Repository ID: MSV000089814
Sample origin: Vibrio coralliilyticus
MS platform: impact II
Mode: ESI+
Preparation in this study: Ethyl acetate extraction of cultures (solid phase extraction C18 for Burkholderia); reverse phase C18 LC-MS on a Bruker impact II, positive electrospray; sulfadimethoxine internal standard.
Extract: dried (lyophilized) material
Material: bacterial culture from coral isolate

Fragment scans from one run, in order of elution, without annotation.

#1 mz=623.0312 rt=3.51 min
'331.9539' '3205'
'351.9602' '2601'
'393.9709' '6014'
'413.9771' '3768'
'455.9869' '3897'
'475.9940' '3958'
'477.9904' '5662'
'540.0060' '10000'
'558.0170' '3633'
'623.0319' '9683'

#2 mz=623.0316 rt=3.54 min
'331.9540' '2645'
'393.9703' '3977'
'413.9769' '2629'
'415.9711' '1947'
'455.9870' '2967'
'475.9938' '3529'
'477.9890' '4691'
'540.0062' '7931'
'558.0165' '3058'
'623.0308' '10000'

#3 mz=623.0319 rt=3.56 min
'331.9534' '3652'
'393.9709' '4597'
'413.9770' '3046'
'415.9716' '2729'
'455.9877' '3660'
'475.9927' '4115'
'477.9896' '4892'
'540.0056' '8900'
'558.0177' '3315'
'623.0325' '10000'

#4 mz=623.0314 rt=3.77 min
'331.9537' '2990'
'393.9713' '4466'
'413.9768' '2773'
'415.9735' '2311'
'455.9883' '3627'
'475.9937' '3833'
'477.9900' '4651'
'540.0067' '9317'
'558.0184' '3181'
'623.0317' '10000'

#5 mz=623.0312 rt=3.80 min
'331.9540' '2400'
'393.9708' '3547'
'413.9773' '2358'
'415.9727' '2067'
'455.9876' '2816'
'475.9930' '3119'
'477.9893' '4256'
'540.0073' '7994'
'558.0171' '2939'
'623.0325' '10000'

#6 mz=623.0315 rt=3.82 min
'331.9538' '2772'
'393.9707' '4505'
'413.9767' '3414'
'415.9728' '2362'
'455.9890' '2917'
'475.9939' '3632'
'477.9906' '4803'
'540.0060' '9606'
'558.0169' '3500'
'623.0317' '10000'

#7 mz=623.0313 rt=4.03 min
'331.9543' '3186'
'393.9713' '4477'
'413.9768' '3091'
'415.9725' '2409'
'455.9873' '3322'
'475.9940' '3453'
'477.9884' '5213'
'540.0058' '9035'
'558.0171' '3145'
'623.0317' '10000'

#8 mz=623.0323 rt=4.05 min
'331.9541' '2661'
'351.9601' '1955'
'393.9709' '4033'
'413.9768' '2312'
'455.9878' '2696'
'475.9933' '3226'
'477.9896' '4520'
'540.0059' '7356'
'558.0165' '2975'
'623.0315' '10000'

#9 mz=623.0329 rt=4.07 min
'331.9547' '2371'
'393.9707' '3294'
'413.9778' '2299'
'415.9727' '1820'
'455.9867' '2122'
'475.9939' '2806'
'477.9897' '4095'
'540.0065' '6958'
'558.0169' '2541'
'623.0319' '10000'

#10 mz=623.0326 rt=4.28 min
'331.9537' '2961'
'393.9702' '4408'
'413.9773' '2911'
'415.9731' '2163'
'455.9883' '2937'
'475.9955' '3073'
'477.9898' '5109'
'540.0074' '8352'
'558.0160' '3070'
'623.0320' '10000'

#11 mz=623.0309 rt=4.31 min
'331.9541' '2782'
'393.9708' '4259'
'413.9766' '2628'
'415.9725' '2407'
'455.9879' '3206'
'475.9944' '3622'
'477.9890' '4650'
'540.0061' '8558'
'558.0182' '2858'
'623.0314' '10000'

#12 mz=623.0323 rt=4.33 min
'331.9535' '2194'
'351.9606' '2227'
'393.9713' '4552'
'413.9774' '2961'
'455.9884' '2649'
'475.9928' '3413'
'477.9887' '3949'
'540.0068' '8859'
'558.0162' '2983'
'623.0309' '10000'

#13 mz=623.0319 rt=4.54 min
'331.9530' '2365'
'393.9700' '3793'
'413.9774' '2391'
'415.9731' '1933'
'455.9884' '2581'
'475.9928' '3000'
'477.9882' '4534'
'540.0064' '7812'
'558.0176' '3118'
'623.0311' '10000'

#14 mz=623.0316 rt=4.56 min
'331.9543' '2693'
'393.9702' '3750'
'413.9764' '2745'
'415.9726' '2282'
'455.9887' '3087'
'475.9944' '3347'
'477.9902' '4041'
'540.0066' '7862'
'558.0165' '2814'
'623.0315' '10000'

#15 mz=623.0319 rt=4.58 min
'331.9539' '2434'
'351.9605' '2365'
'393.9712' '4721'
'413.9769' '2491'
'455.9869' '2971'
'475.9940' '3392'
'477.9894' '4135'
'540.0067' '8319'
'558.0173' '3476'
'623.0322' '10000'

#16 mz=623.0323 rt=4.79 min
'331.9540' '2650'
'351.9613' '1938'
'393.9710' '3886'
'413.9767' '1933'
'455.9872' '2442'
'475.9940' '2874'
'477.9886' '3248'
'540.0058' '6858'
'558.0163' '2754'
'623.0311' '10000'

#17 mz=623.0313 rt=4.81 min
'331.9545' '2924'
'393.9723' '4104'
'413.9780' '2400'
'415.9729' '2002'
'455.9877' '2619'
'475.9934' '3405'
'477.9895' '4593'
'540.0061' '7716'
'558.0170' '2636'
'623.0316' '10000'

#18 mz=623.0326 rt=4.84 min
'331.9532' '2344'
'393.9700' '4222'
'413.9768' '2909'
'415.9739' '2249'
'455.9880' '2885'
'475.9939' '3471'
'477.9886' '4453'
'540.0062' '9111'
'558.0164' '2936'
'623.0314' '10000'

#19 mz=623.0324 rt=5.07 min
'331.9539' '2811'
'393.9713' '3732'
'413.9770' '2370'
'415.9734' '1823'
'455.9876' '2412'
'475.9942' '2773'
'477.9902' '4087'
'540.0061' '8086'
'558.0151' '2970'
'623.0318' '10000'

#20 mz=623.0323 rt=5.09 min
'331.9541' '2521'
'351.9596' '1850'
'393.9718' '3414'
'413.9775' '1781'
'455.9872' '2308'
'475.9931' '2986'
'477.9891' '3692'
'540.0068' '7158'
'558.0175' '2346'
'623.0319' '10000'

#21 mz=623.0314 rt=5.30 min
'331.9536' '2584'
'393.9694' '4336'
'413.9755' '2260'
'415.9720' '2334'
'455.9874' '2876'
'475.9936' '3551'
'477.9887' '4659'
'540.0070' '7632'
'558.0167' '2693'
'623.0314' '10000'

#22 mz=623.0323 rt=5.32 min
'331.9536' '3146'
'393.9701' '3578'
'413.9784' '2281'
'415.9722' '1655'
'455.9888' '2746'
'475.9940' '2799'
'477.9887' '4125'
'540.0066' '6817'
'558.0154' '2667'
'623.0311' '10000'

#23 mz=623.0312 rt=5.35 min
'331.9548' '2570'
'393.9704' '3591'
'413.9779' '2618'
'415.9725' '2191'
'455.9881' '2701'
'475.9932' '3013'
'477.9895' '4413'
'540.0065' '7487'
'558.0173' '3285'
'623.0308' '10000'

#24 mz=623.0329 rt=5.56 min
'331.9536' '3046'
'393.9712' '4620'
'413.9769' '2574'
'415.9727' '2253'
'455.9875' '3006'
'475.9945' '3867'
'477.9893' '4705'
'540.0071' '8776'
'558.0182' '3475'
'623.0312' '10000'

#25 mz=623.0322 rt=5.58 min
'331.9550' '2393'
'393.9714' '3919'
'413.9761' '2344'
'415.9727' '1808'
'455.9876' '2564'
'475.9936' '2827'
'477.9884' '4556'
'540.0052' '7983'
'558.0181' '3084'
'623.0322' '10000'

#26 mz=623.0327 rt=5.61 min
'331.9534' '2100'
'393.9710' '4297'
'413.9779' '2490'
'415.9716' '2102'
'455.9866' '2684'
'475.9943' '2726'
'477.9895' '4368'
'540.0068' '7665'
'558.0156' '2712'
'623.0314' '10000'

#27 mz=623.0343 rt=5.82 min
'289.9431' '2043'
'331.9533' '2176'
'393.9710' '3505'
'413.9775' '2368'
'455.9867' '2475'
'475.9942' '2882'
'477.9902' '4026'
'540.0051' '7034'
'558.0177' '2535'
'623.0325' '10000'

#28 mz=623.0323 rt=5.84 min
'289.9429' '2247'
'331.9532' '2678'
'393.9697' '4789'
'413.9770' '2521'
'455.9872' '2819'
'475.9935' '3217'
'477.9900' '3867'
'540.0059' '7564'
'558.0161' '2564'
'623.0323' '10000'

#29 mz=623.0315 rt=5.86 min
'331.9536' '2171'
'393.9701' '3803'
'413.9773' '2430'
'415.9727' '2060'
'455.9880' '2669'
'475.9942' '2904'
'477.9885' '4249'
'540.0060' '7779'
'558.0178' '2562'
'623.0317' '10000'

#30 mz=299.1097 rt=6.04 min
'70.0649' '681'
'84.0804' '519'
'86.0961' '584'
'213.0735' '1024'
'299.1104' '10000'

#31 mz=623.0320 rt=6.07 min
'331.9536' '3423'
'393.9699' '5143'
'413.9769' '3309'
'415.9713' '3015'
'455.9863' '3846'
'475.9928' '4125'
'477.9891' '5768'
'540.0059' '9730'
'558.0170' '3560'
'623.0319' '10000'

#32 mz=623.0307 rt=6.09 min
'331.9541' '3367'
'393.9703' '3955'
'413.9763' '2875'
'415.9724' '2255'
'455.9875' '3072'
'475.9946' '3232'
'477.9891' '4518'
'540.0062' '8034'
'558.0170' '2931'
'623.0309' '10000'

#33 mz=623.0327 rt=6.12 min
'331.9541' '2870'
'351.9618' '1832'
'393.9712' '4520'
'413.9771' '2024'
'455.9870' '2452'
'475.9939' '3200'
'477.9897' '4100'
'540.0060' '7483'
'558.0176' '3332'
'623.0311' '10000'

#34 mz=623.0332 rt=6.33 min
'331.9547' '3667'
'351.9600' '2468'
'393.9706' '5177'
'413.9773' '2870'
'455.9873' '3368'
'475.9938' '3798'
'477.9900' '5418'
'540.0070' '9156'
'558.0164' '2978'
'623.0319' '10000'

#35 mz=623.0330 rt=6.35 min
'331.9539' '2837'
'393.9695' '5648'
'413.9764' '2955'
'415.9727' '2662'
'455.9879' '2889'
'475.9942' '3845'
'477.9897' '5274'
'540.0057' '9534'
'558.0165' '3487'
'623.0320' '10000'

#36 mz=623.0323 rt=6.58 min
'289.9443' '2689'
'331.9541' '3402'
'393.9713' '5727'
'413.9767' '3443'
'455.9882' '2982'
'475.9939' '3707'
'477.9901' '4788'
'540.0066' '10000'
'558.0173' '3101'
'623.0322' '9460'

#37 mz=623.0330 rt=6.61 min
'289.9427' '2081'
'331.9536' '2938'
'393.9706' '4619'
'413.9759' '2662'
'455.9878' '3112'
'475.9928' '3108'
'477.9891' '3961'
'540.0060' '8085'
'558.0165' '2887'
'623.0308' '10000'

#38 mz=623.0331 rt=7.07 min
'289.9427' '2180'
'331.9541' '2515'
'351.9598' '2173'
'393.9702' '4344'
'455.9878' '2912'
'475.9932' '2969'
'477.9897' '4408'
'540.0065' '7518'
'558.0167' '3469'
'623.0317' '10000'

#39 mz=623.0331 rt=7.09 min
'331.9541' '2936'
'393.9709' '4283'
'413.9786' '2925'
'415.9731' '1977'
'455.9867' '2896'
'475.9939' '3626'
'477.9901' '4526'
'540.0062' '7743'
'558.0177' '2810'
'623.0324' '10000'

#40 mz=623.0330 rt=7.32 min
'331.9540' '3547'
'393.9701' '5703'
'413.9771' '3081'
'415.9734' '2584'
'455.9881' '3535'
'475.9933' '3933'
'477.9884' '5354'
'540.0062' '10000'
'558.0162' '3463'
'623.0311' '9928'

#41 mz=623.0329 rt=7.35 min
'331.9542' '3432'
'393.9705' '6495'
'413.9763' '3617'
'415.9734' '2577'
'455.9865' '3907'
'475.9937' '4233'
'477.9891' '6138'
'540.0062' '9665'
'558.0175' '3458'
'623.0309' '10000'

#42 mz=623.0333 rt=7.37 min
'331.9535' '3998'
'393.9705' '5698'
'413.9761' '3000'
'415.9736' '2827'
'455.9874' '3397'
'475.9936' '3607'
'477.9897' '5335'
'540.0057' '9073'
'558.0159' '3034'
'623.0308' '10000'

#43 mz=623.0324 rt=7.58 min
'289.9428' '2663'
'331.9544' '3977'
'393.9712' '6381'
'413.9768' '3788'
'455.9883' '3596'
'475.9937' '4462'
'477.9898' '5342'
'540.0052' '10000'
'558.0171' '3923'
'623.0320' '9192'

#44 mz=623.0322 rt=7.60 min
'331.9553' '3309'
'351.9602' '2888'
'393.9708' '5152'
'413.9778' '2835'
'455.9886' '4399'
'475.9948' '3787'
'477.9903' '5316'
'540.0064' '9119'
'558.0177' '3908'
'623.0320' '10000'

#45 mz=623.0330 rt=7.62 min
'289.9429' '2576'
'331.9535' '3604'
'393.9700' '4745'
'413.9758' '3729'
'455.9873' '3137'
'475.9937' '3771'
'477.9890' '5764'
'540.0061' '9562'
'558.0153' '3239'
'623.0302' '10000'

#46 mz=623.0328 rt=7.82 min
'331.9549' '3784'
'351.9599' '2760'
'393.9710' '5879'
'413.9769' '3383'
'455.9882' '3751'
'475.9944' '4296'
'477.9899' '5163'
'540.0060' '10000'
'558.0163' '3045'
'623.0325' '9723'

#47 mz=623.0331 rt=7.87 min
'331.9541' '3346'
'393.9707' '5884'
'413.9771' '3473'
'415.9734' '2993'
'455.9875' '3404'
'475.9932' '4365'
'477.9893' '5205'
'540.0071' '9637'
'558.0170' '3153'
'623.0317' '10000'

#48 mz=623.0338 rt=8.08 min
'331.9536' '2953'
'393.9699' '4218'
'413.9773' '2700'
'415.9731' '2220'
'455.9879' '3477'
'475.9938' '3342'
'477.9891' '4345'
'540.0053' '8595'
'558.0170' '3561'
'623.0313' '10000'

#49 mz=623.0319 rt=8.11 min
'331.9536' '2749'
'351.9607' '1756'
'393.9695' '4385'
'413.9762' '2168'
'455.9870' '3000'
'475.9932' '3339'
'477.9896' '4030'
'540.0064' '8621'
'558.0164' '2952'
'623.0317' '10000'

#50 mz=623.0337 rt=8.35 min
'331.9542' '2191'
'393.9706' '4293'
'413.9766' '2171'
'415.9724' '1854'
'455.9871' '2680'
'475.9927' '2690'
'477.9891' '3557'
'540.0062' '7698'
'558.0167' '3015'
'623.0308' '10000'

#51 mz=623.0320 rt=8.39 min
'331.9536' '3006'
'393.9696' '4487'
'413.9766' '2894'
'415.9723' '2382'
'455.9866' '2682'
'475.9931' '3587'
'477.9889' '3550'
'540.0067' '7656'
'558.0161' '2605'
'623.0319' '10000'

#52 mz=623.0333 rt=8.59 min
'331.9533' '3576'
'393.9705' '5215'
'413.9769' '3097'
'415.9729' '2744'
'455.9871' '3910'
'475.9933' '4286'
'477.9899' '5025'
'540.0061' '9488'
'558.0165' '3464'
'623.0315' '10000'

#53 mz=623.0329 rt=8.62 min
'331.9540' '2428'
'393.9718' '3223'
'413.9781' '2439'
'415.9722' '2218'
'455.9878' '2544'
'475.9929' '2823'
'477.9902' '3588'
'540.0056' '7125'
'558.0172' '2593'
'623.0320' '10000'

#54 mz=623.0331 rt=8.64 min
'331.9543' '2831'
'393.9705' '4560'
'413.9755' '2948'
'415.9727' '2304'
'455.9886' '3228'
'475.9924' '3375'
'477.9906' '4222'
'540.0067' '8349'
'558.0168' '2696'
'623.0312' '10000'

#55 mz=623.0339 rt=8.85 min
'289.9432' '2570'
'331.9551' '3484'
'393.9701' '5056'
'413.9773' '3284'
'455.9878' '3412'
'475.9932' '3787'
'477.9903' '5555'
'540.0057' '8683'
'558.0168' '3408'
'623.0321' '10000'

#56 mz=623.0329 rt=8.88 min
'331.9541' '2110'
'351.9588' '1759'
'393.9705' '3701'
'413.9771' '1985'
'455.9861' '2998'
'475.9937' '2496'
'477.9889' '3828'
'540.0058' '6307'
'558.0157' '2714'
'623.0313' '10000'

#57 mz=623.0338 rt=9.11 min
'331.9540' '3556'
'393.9700' '4933'
'413.9763' '2949'
'415.9744' '2502'
'455.9868' '3052'
'475.9938' '4030'
'477.9888' '5156'
'540.0062' '9061'
'558.0170' '3156'
'623.0308' '10000'

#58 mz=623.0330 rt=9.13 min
'331.9543' '3446'
'393.9715' '5794'
'413.9774' '3184'
'415.9725' '3088'
'455.9865' '3385'
'475.9948' '4360'
'477.9899' '5935'
'540.0060' '9135'
'558.0156' '3456'
'623.0316' '10000'

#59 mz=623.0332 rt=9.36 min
'289.9433' '2551'
'331.9541' '3616'
'393.9713' '5715'
'413.9771' '3270'
'455.9878' '3591'
'475.9940' '3925'
'477.9899' '5950'
'540.0067' '10000'
'558.0176' '3399'
'623.0314' '9593'

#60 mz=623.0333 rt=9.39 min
'331.9541' '2479'
'393.9707' '5000'
'413.9768' '2568'
'415.9744' '2621'
'455.9890' '3342'
'475.9940' '2900'
'477.9891' '3892'
'540.0054' '8355'
'558.0175' '3765'
'623.0309' '10000'
